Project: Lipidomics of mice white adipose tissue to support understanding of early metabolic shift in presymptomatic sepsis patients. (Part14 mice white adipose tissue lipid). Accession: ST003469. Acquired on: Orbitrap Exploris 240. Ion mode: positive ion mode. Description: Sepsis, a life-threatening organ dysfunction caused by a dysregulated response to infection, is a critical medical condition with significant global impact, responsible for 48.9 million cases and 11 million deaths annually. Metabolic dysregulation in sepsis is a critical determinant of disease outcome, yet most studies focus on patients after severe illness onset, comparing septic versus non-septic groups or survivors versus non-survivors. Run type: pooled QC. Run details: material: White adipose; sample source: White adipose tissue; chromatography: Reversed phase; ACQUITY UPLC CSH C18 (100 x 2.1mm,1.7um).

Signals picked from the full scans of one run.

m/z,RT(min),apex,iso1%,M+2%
840.159,3.56,6.9e5,-,-
841.159,3.56,6.5e5,-,-
842.158,3.56,5.8e5,-,-
297.082,3.57,6.1e6,-,-
559.074,3.57,4.2e6,57,46
368.425,3.57,2.0e6,-,-
631.195,3.57,1.7e6,-,-
224.063,3.57,1.2e6,-,-
298.082,3.57,1.1e6,-,-
584.452,3.57,1.1e6,23,-
505.086,3.57,1.0e6,45,30
838.178,3.57,9.5e5,-,-
565.161,3.57,9.2e5,-,-
369.428,3.57,8.2e5,-,-
248.059,3.57,7.9e5,-,-
658.226,3.57,6.0e5,-,-
489.055,3.57,5.8e5,-,-
202.078,3.58,6.9e6,13,-
580.192,3.58,6.5e6,51,32
503.107,3.58,5.5e6,39,27
300.061,3.58,3.1e6,-,-
281.051,3.58,2.9e6,26,18
225.043,3.58,2.7e6,-,-
301.058,3.58,1.9e6,23,-
203.086,3.58,1.6e6,-,-
543.101,3.58,1.5e6,57,33
564.160,3.58,1.1e6,-,-
225.061,3.58,1.0e6,-,-
552.160,3.58,9.6e5,51,-
227.022,3.58,9.4e5,-,-
489.391,3.59,1.6e6,35,-
449.399,3.59,1.2e6,-,-
852.230,3.59,9.1e5,69,-
450.402,3.59,6.7e5,-,-
688.199,3.61,7.3e5,-,-
373.098,3.62,2.1e6,-,-
478.178,3.63,6.8e6,44,27
355.070,3.63,6.8e6,29,17
499.107,3.63,9.0e5,48,36
686.475,3.63,6.1e5,-,-
723.588,3.64,6.6e6,47,13
362.298,3.64,3.3e6,49,-
688.162,3.65,2.7e6,57,46
312.326,3.65,9.5e5,28,-
484.436,3.66,1.0e6,32,-
562.402,3.67,1.0e6,31,-
504.360,3.69,6.4e6,33,-
518.376,3.69,3.3e6,35,-
762.180,3.69,1.9e6,74,57
481.284,3.69,1.6e6,-,-
560.423,3.69,1.3e6,44,-
497.258,3.69,9.1e5,-,-
225.060,3.74,5.1e6,-,-
357.067,3.74,5.0e6,-,-
521.138,3.74,3.0e6,-,-
308.026,3.74,2.8e6,-,-
281.051,3.75,6.0e6,-,-
268.978,3.75,5.4e6,-,-
743.240,3.75,4.9e6,-,-
520.139,3.75,4.5e6,-,-
227.022,3.75,4.0e6,-,-
227.452,3.75,2.9e6,-,-
285.010,3.76,6.6e6,-,-
227.447,3.76,3.2e6,-,-
341.018,3.76,1.8e6,-,-
519.139,3.77,6.7e6,-,-
651.147,3.77,4.6e6,-,-
248.059,3.77,3.4e6,-,-
389.112,3.77,3.0e6,-,-
729.224,3.78,5.7e6,-,-
762.178,3.79,3.1e6,-,-
656.226,3.80,4.5e6,45,36
633.151,3.80,3.1e6,-,-
649.123,3.80,2.9e6,-,-
634.151,3.80,2.6e6,-,-
764.179,3.80,2.0e6,-,-
671.242,3.82,1.3e6,-,-
499.334,3.82,1.2e6,-,-
853.232,3.82,1.1e6,62,-
672.241,3.82,9.6e5,-,-
539.146,3.82,7.1e5,-,-
670.241,3.83,1.6e6,-,-
852.231,3.83,1.1e6,-,-
454.426,3.84,3.2e6,28,-
572.422,3.84,3.0e6,-,-
403.318,3.84,2.7e6,28,-
426.394,3.84,2.6e6,34,-
388.394,3.84,1.3e6,29,-
419.292,3.84,1.2e6,21,-
719.229,3.84,6.5e5,-,-
354.409,3.86,1.8e6,30,-
440.410,3.86,1.4e6,-,-
398.363,3.86,1.3e6,35,-
612.165,3.87,1.3e6,49,36
711.146,3.88,7.8e5,54,-
669.152,3.89,3.0e6,51,49
709.145,3.89,1.2e6,-,-
710.147,3.89,9.2e5,-,-
748.238,3.89,6.9e5,-,-
393.336,3.89,6.3e5,-,-
492.193,3.89,5.5e5,47,37
340.394,3.93,3.5e6,24,-
338.342,3.93,3.2e6,23,-
211.206,3.93,1.9e6,17,-
734.244,3.93,7.7e5,-,-
675.677,3.93,6.9e5,53,-
582.171,3.93,6.8e5,-,-
653.123,3.94,8.2e5,39,30
669.179,3.94,7.8e5,-,-
560.423,3.94,5.8e5,-,-
744.224,3.95,2.7e6,69,-
716.193,3.95,1.8e6,59,43
747.221,3.96,6.4e5,48,-
543.402,3.96,5.7e5,41,-
432.300,3.97,2.1e6,38,5
738.507,3.97,7.4e5,41,-
410.318,3.99,4.4e6,31,6
238.099,3.99,1.5e6,-,-
448.274,3.99,6.1e5,35,-
409.310,4.00,1.5e6,-,-
612.165,4.01,9.5e5,-,-
613.165,4.01,6.6e5,57,33
836.253,4.02,1.5e6,76,52
808.222,4.02,8.1e5,-,-
809.222,4.02,7.0e5,69,40
764.523,4.02,5.6e5,59,-
593.158,4.03,3.5e6,52,35
780.190,4.03,2.1e6,72,54
507.402,4.03,1.7e6,30,-
383.352,4.03,8.9e5,23,-
515.372,4.03,6.5e5,-,-
760.254,4.04,6.7e6,64,52
257.211,4.04,2.1e6,19,-
505.387,4.04,1.9e6,32,-
586.439,4.04,1.6e6,52,9
513.349,4.04,1.2e6,32,-
840.158,4.04,1.2e6,73,62
850.179,4.04,1.0e6,62,49
805.120,4.04,9.8e5,63,52
556.494,4.04,8.4e5,45,18
597.114,4.04,7.8e5,-,-
896.219,4.04,7.8e5,83,61
528.462,4.04,7.6e5,37,-
711.202,4.04,5.7e5,71,53
598.117,4.04,5.6e5,-,-
709.148,4.05,4.4e6,68,47
746.238,4.05,3.9e6,68,51
725.121,4.05,1.9e6,-,-
726.122,4.05,1.4e6,74,36
221.190,4.05,1.1e6,17,-
203.179,4.05,8.9e5,-,-
579.105,4.05,5.8e5,37,-
459.383,4.06,1.1e6,34,-
504.441,4.07,4.5e6,33,-
656.227,4.07,1.8e6,-,-
657.227,4.07,1.3e6,65,21
426.394,4.07,9.1e5,-,-
532.472,4.08,4.4e6,41,6
538.181,4.08,2.5e6,49,34
211.206,4.08,2.2e6,19,-
598.149,4.08,1.5e6,57,51
518.457,4.08,1.2e6,40,-
908.293,4.08,9.2e5,76,76
880.261,4.08,6.8e5,79,69
497.339,4.08,6.6e5,33,-
403.318,4.08,5.9e5,31,-
255.195,4.09,6.7e6,15,-
237.185,4.09,6.0e6,18,-
852.230,4.09,5.3e6,84,68
476.410,4.09,2.4e6,35,-
481.365,4.09,1.8e6,37,13
419.316,4.09,9.0e5,32,-
664.287,4.09,6.6e5,-,-
219.174,4.09,6.0e5,-,-
665.286,4.09,5.4e5,53,-
312.326,4.11,9.2e5,-,-
743.241,4.11,6.0e5,-,-
505.087,4.12,5.4e6,44,30
758.276,4.12,3.7e6,66,50
685.186,4.12,3.7e6,70,53
707.170,4.12,3.5e6,-,-
723.143,4.12,3.2e6,60,67
708.169,4.12,2.8e6,71,-
577.126,4.12,2.7e6,51,31
489.055,4.12,1.9e6,-,-
490.056,4.12,1.0e6,-,-
297.279,4.12,8.9e5,-,-
491.054,4.12,6.7e5,-,-
684.203,4.12,6.0e5,-,-
673.174,4.12,5.5e5,-,-
445.120,4.13,4.5e6,43,25
746.260,4.13,1.4e6,50,-
716.228,4.13,8.5e5,68,-
637.185,4.13,6.0e5,-,-
766.159,4.14,6.4e5,-,-
537.149,4.14,6.0e5,-,-
203.086,4.15,1.9e6,-,-
209.102,4.15,1.5e6,-,-
201.112,4.15,1.2e6,-,-
601.180,4.15,1.1e6,-,-
652.285,4.15,8.1e5,-,-
580.195,4.15,7.5e5,-,-
225.043,4.15,6.4e5,-,-
238.253,4.15,5.8e5,-,-
503.107,4.16,6.3e6,49,37
299.062,4.16,5.3e6,24,13
638.271,4.16,4.7e6,50,47
617.153,4.16,2.1e6,63,54
597.172,4.16,1.6e6,-,-
536.165,4.16,1.5e6,-,-
281.053,4.16,1.4e6,-,-
623.236,4.16,1.1e6,-,-
597.304,4.16,1.0e6,-,-
628.249,4.16,9.9e5,-,-
415.036,4.16,9.6e5,45,-
633.150,4.16,8.9e5,55,-
602.178,4.16,7.1e5,-,-
649.124,4.16,6.6e5,-,-
622.237,4.16,5.4e5,-,-
1006.766,4.17,1.6e6,47,-
477.297,4.17,1.4e6,30,-
579.198,4.17,1.0e6,-,-
456.368,4.17,9.9e5,-,-
610.240,4.17,9.7e5,-,-
581.199,4.17,7.7e5,-,-
492.405,4.17,5.7e5,-,-
503.887,4.18,5.2e6,66,-
461.324,4.18,1.2e6,39,-
336.260,4.18,6.5e5,-,-
822.147,4.19,6.0e6,83,71
850.177,4.19,8.1e5,-,-
595.158,4.19,6.6e5,-,-
852.177,4.19,6.0e5,-,-
852.230,4.25,3.4e6,77,65
778.210,4.25,9.2e5,79,59
395.352,4.25,7.8e5,29,-
653.124,4.25,7.7e5,50,50
431.068,4.25,6.7e5,-,-
690.450,4.25,5.8e5,45,-
685.187,4.26,7.1e6,65,50
667.177,4.26,6.9e6,63,46
744.261,4.26,2.9e6,61,49
505.087,4.26,2.9e6,42,31
723.143,4.26,2.6e6,67,60
707.169,4.26,2.5e6,62,45
758.276,4.27,4.7e6,68,48
521.118,4.27,1.3e6,54,32
223.064,4.28,7.9e5,-,-
538.181,4.30,1.7e6,44,34
431.350,4.30,1.2e6,31,-
468.441,4.30,8.2e5,32,-
426.394,4.31,1.9e6,28,-
409.368,4.31,1.6e6,34,-
454.426,4.31,1.1e6,38,-
482.457,4.31,1.1e6,38,-
598.149,4.32,1.2e6,51,37
211.206,4.33,1.1e6,22,-
926.249,4.34,8.2e5,89,76
726.531,4.36,2.6e6,45,16
670.468,4.36,2.1e6,44,14
788.196,4.36,1.4e6,73,-
810.222,4.36,1.2e6,57,23
698.499,4.36,6.9e5,58,-
850.179,4.37,1.8e6,70,62
878.210,4.37,7.3e5,70,67
864.195,4.37,5.8e5,75,58
714.250,4.38,3.0e6,69,46
804.227,4.39,3.7e6,70,61
728.144,4.39,3.5e6,71,35
818.242,4.39,2.3e6,82,57
504.389,4.39,1.0e6,-,-
762.272,4.39,8.2e5,76,57
783.110,4.40,4.5e6,70,55
727.143,4.40,4.4e6,-,-
852.230,4.40,2.7e6,-,-
854.229,4.40,1.8e6,56,28
429.089,4.40,1.5e6,35,22
526.410,4.40,1.1e6,27,22
463.339,4.40,8.5e5,20,-
767.135,4.40,7.3e5,71,77
730.245,4.41,3.9e6,-,-
808.223,4.41,2.3e6,65,-
732.244,4.41,2.0e6,42,-
730.538,4.41,1.2e6,43,-
822.236,4.41,8.8e5,62,55
224.128,4.41,8.7e5,-,-
381.336,4.41,5.8e5,38,-
836.253,4.42,3.4e6,76,60
745.154,4.42,2.0e6,68,57
405.373,4.42,1.7e6,29,-
503.887,4.42,1.7e6,24,-
734.512,4.42,1.1e6,42,-
707.169,4.42,1.1e6,64,58
785.147,4.42,1.0e6,62,47
339.289,4.42,9.6e5,25,-
458.384,4.42,8.9e5,34,-
441.358,4.42,7.9e5,29,-
201.112,4.42,7.6e5,-,-
801.120,4.42,6.0e5,72,63
758.276,4.43,4.2e6,58,49
426.395,4.43,8.2e5,-,-
496.473,4.43,5.7e5,41,-
447.384,4.45,1.9e6,32,9
429.373,4.45,8.0e5,-,-
239.095,4.46,2.2e6,26,9
221.084,4.46,1.9e6,-,-
535.170,4.46,1.7e6,53,37
423.326,4.46,1.1e6,-,-
520.473,4.46,1.1e6,36,-
464.410,4.46,6.4e5,41,-
553.141,4.46,5.9e5,-,-
972.164,4.48,3.9e6,89,80
580.228,4.48,3.3e6,46,35
424.333,4.48,2.5e6,38,13
1029.227,4.48,1.2e6,92,53
1028.227,4.48,1.1e6,-,-
598.504,4.48,9.5e5,39,-
926.249,4.48,8.3e5,85,69
542.442,4.48,7.3e5,35,-
573.126,4.49,5.8e5,48,48
422.399,4.50,2.2e6,28,-
431.068,4.50,1.6e6,39,24
822.481,4.51,4.3e6,52,24
829.584,4.51,1.8e6,51,11
461.435,4.51,1.3e6,37,-
505.086,4.51,1.3e6,52,32
714.249,4.52,1.2e6,64,46
751.619,4.55,3.9e6,41,11
376.313,4.55,2.6e6,50,-
836.200,4.55,2.1e6,71,60
550.446,4.55,1.8e6,39,-
555.403,4.55,9.3e5,45,-
373.081,4.55,8.3e5,-,-
666.449,4.55,8.3e5,-,-
295.227,4.55,5.7e5,-,-
762.217,4.55,5.6e5,71,-
202.078,4.56,6.6e6,10,-
299.062,4.56,6.5e6,-,-
297.082,4.56,4.5e6,24,11
355.070,4.56,4.0e6,32,17
613.098,4.56,3.0e6,62,-
654.210,4.56,2.6e6,55,32
613.111,4.56,2.3e6,-,-
633.092,4.56,1.8e6,56,44
300.061,4.56,1.5e6,-,-
301.059,4.56,1.2e6,-,-
281.051,4.56,1.2e6,-,-
823.605,4.56,9.5e5,55,-
225.043,4.56,7.8e5,-,-
268.978,4.56,6.3e5,-,-
517.423,4.56,5.6e5,-,-
203.086,4.57,1.7e6,-,-
626.180,4.58,9.2e5,64,-
778.210,4.60,1.3e6,-,-
779.212,4.60,1.1e6,58,29
658.440,4.60,9.9e5,41,-
896.166,4.60,5.6e5,81,-
554.442,4.61,5.3e6,35,9
835.277,4.61,7.2e5,69,-
834.274,4.61,7.0e5,-,-
806.243,4.62,1.1e6,74,-
732.554,4.62,6.4e5,39,-
490.233,4.63,1.7e6,47,21
653.124,4.63,9.7e5,57,38
783.164,4.63,6.5e5,77,66
743.174,4.64,2.1e6,70,54
688.491,4.64,8.0e5,41,-
820.258,4.64,5.5e5,76,57
691.539,4.68,1.0e6,-,-
926.249,4.68,9.0e5,-,-
579.105,4.68,7.8e5,-,-
580.228,4.71,3.2e6,-,-
822.278,4.73,2.7e6,-,-
817.259,4.75,6.6e6,-,-
778.351,4.75,5.9e6,-,-
504.108,4.75,5.3e6,-,-
285.010,4.75,5.1e6,-,-
790.248,4.75,4.5e6,60,-
761.209,4.75,4.0e6,-,-
520.139,4.75,3.8e6,-,-
415.036,4.75,3.6e6,-,-
692.464,4.75,3.1e6,-,-
227.448,4.75,2.5e6,-,-
248.059,4.75,2.3e6,-,-
315.093,4.75,1.9e6,-,-
519.139,4.76,6.6e6,-,-
268.978,4.76,6.3e6,-,-
297.082,4.76,5.7e6,-,-
281.051,4.76,3.3e6,-,-
505.105,4.76,3.1e6,-,-
227.452,4.76,2.6e6,-,-
803.245,4.77,6.7e6,-,-
308.026,4.77,3.6e6,-,-
227.022,4.77,2.8e6,-,-
758.222,4.77,2.1e6,-,-
792.246,4.78,3.6e6,-,-
836.294,4.79,5.5e6,-,-
740.522,4.79,1.7e6,-,-
653.441,4.80,1.9e6,-,-
667.176,4.80,1.6e6,-,-
